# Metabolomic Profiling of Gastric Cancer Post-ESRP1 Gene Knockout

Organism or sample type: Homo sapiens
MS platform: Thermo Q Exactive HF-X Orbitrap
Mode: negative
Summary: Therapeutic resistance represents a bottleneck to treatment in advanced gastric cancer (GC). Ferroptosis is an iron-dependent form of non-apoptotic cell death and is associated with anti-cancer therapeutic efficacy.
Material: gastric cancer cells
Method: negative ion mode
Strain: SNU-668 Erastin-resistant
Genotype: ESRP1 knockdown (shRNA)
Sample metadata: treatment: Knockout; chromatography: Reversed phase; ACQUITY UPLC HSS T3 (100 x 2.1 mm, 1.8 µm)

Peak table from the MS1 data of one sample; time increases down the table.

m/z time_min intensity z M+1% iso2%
356.2802 6.37 1.5e6 - - -
583.3354 6.37 1.1e6 1 40 -
195.8627 6.37 9.5e5 - - -
398.0892 6.37 9.5e5 - - -
800.5438 6.37 9.4e5 1 58 -
424.1771 6.37 9.3e5 - - -
520.2566 6.37 6.0e5 - - -
434.0661 6.37 5.9e5 - - -
567.2465 6.37 3.0e5 - - -
329.1862 6.38 2.8e6 1 24 30
396.0919 6.38 1.5e6 - - -
199.7512 6.38 7.4e5 - - -
195.8211 6.38 6.1e5 - - -
371.1526 6.38 4.5e5 - - -
345.1602 6.38 4.1e5 - - -
129.0547 6.38 3.0e5 - - -
406.2626 6.38 3.6e6 1 26 -
156.8649 6.38 2.9e6 - - -
367.2636 6.38 8.3e5 - - -
158.8620 6.38 5.4e5 - - -
394.2183 6.38 3.9e5 - - -
712.4684 6.38 3.8e5 - - -
124.8902 6.38 2.9e5 - - -
334.2232 6.39 3.5e6 1 13 -
303.2326 6.39 3.0e6 1 21 -
360.2387 6.39 2.4e6 1 16 -
358.2418 6.39 2.0e6 1 25 -
329.2483 6.39 1.1e6 - - -
251.2378 6.39 1.1e6 - - -
414.0583 6.39 8.2e5 - - -
118.9257 6.39 7.3e5 - - -
416.0556 6.39 6.7e5 - - -
467.2930 6.39 4.1e5 - - -
303.0929 6.39 3.9e5 - - -
866.5452 6.39 3.9e5 - - -
421.2375 6.39 3.6e5 - - -
372.1162 6.39 3.1e5 - - -
790.5148 6.40 1.7e6 - - -
159.0110 6.40 1.5e6 - - -
335.2169 6.40 1.4e6 - - -
391.2614 6.40 9.1e5 - - -
792.5195 6.40 8.4e5 1 42 -
384.2575 6.40 8.1e5 - - -
365.2456 6.40 7.9e5 - - -
360.2670 6.40 5.2e5 - - -
740.5227 6.40 4.1e5 - - -
393.2593 6.40 3.4e5 - - -
257.8187 6.40 3.1e5 - - -
450.2981 6.41 1.8e6 1 33 -
253.2171 6.41 7.9e5 - - -
768.5308 6.41 6.7e5 - - -
117.9276 6.42 3.1e6 - - -
321.2199 6.42 1.3e6 - - -
538.2672 6.42 1.1e6 - - -
199.8590 6.42 5.7e5 - - -
91.0193 6.42 5.3e5 - - -
115.9243 6.42 5.0e5 - - -
267.2326 6.42 4.8e5 - - -
323.2171 6.42 4.2e5 - - -
101.9231 6.42 3.9e5 - - -
329.2334 6.42 3.7e5 - - -
185.8649 6.42 3.1e5 - - -
98.9480 6.42 2.9e5 - - -
139.0061 6.42 1.6e6 - - -
158.9821 6.42 6.9e5 - - -
348.2389 6.42 5.4e5 - - -
840.5309 6.42 5.0e5 - - -
279.2327 6.42 4.5e5 - - -
283.2641 6.42 4.5e5 - - -
160.9347 6.42 4.2e5 - - -
162.7995 6.42 4.0e5 - - -
179.9457 6.42 3.8e5 - - -
375.2246 6.42 3.4e5 - - -
145.0497 6.42 3.2e5 - - -
760.5124 6.42 3.1e5 - - -
114.9330 6.43 1.3e6 - - -
158.9396 6.43 1.0e6 - - -
621.3331 6.43 9.0e5 - - -
118.8988 6.43 5.5e5 - - -
277.1226 6.44 9.6e5 - - -
353.2153 6.44 6.4e5 - - -
159.8778 6.44 4.0e5 - - -
381.2465 6.44 3.9e5 - - -
604.3628 6.45 2.5e6 - - -
551.3280 6.45 1.6e6 1 30 -
325.2746 6.45 1.4e6 - - -
177.9486 6.45 9.3e5 - - -
833.5183 6.45 6.1e5 - - -
158.9670 6.45 5.9e5 - - -
367.2307 6.45 5.4e5 - - -
202.8019 6.45 4.2e5 - - -
361.2516 6.45 3.3e5 - - -
115.9145 6.45 3.2e5 - - -
500.2781 6.45 2.9e5 - - -
197.7535 6.46 1.4e6 - - -
90.9864 6.46 6.2e5 - - -
197.7987 6.46 5.0e5 - - -
100.9136 6.46 3.2e5 - - -
161.8747 6.46 3.1e5 - - -
119.9065 6.46 2.9e5 - - -
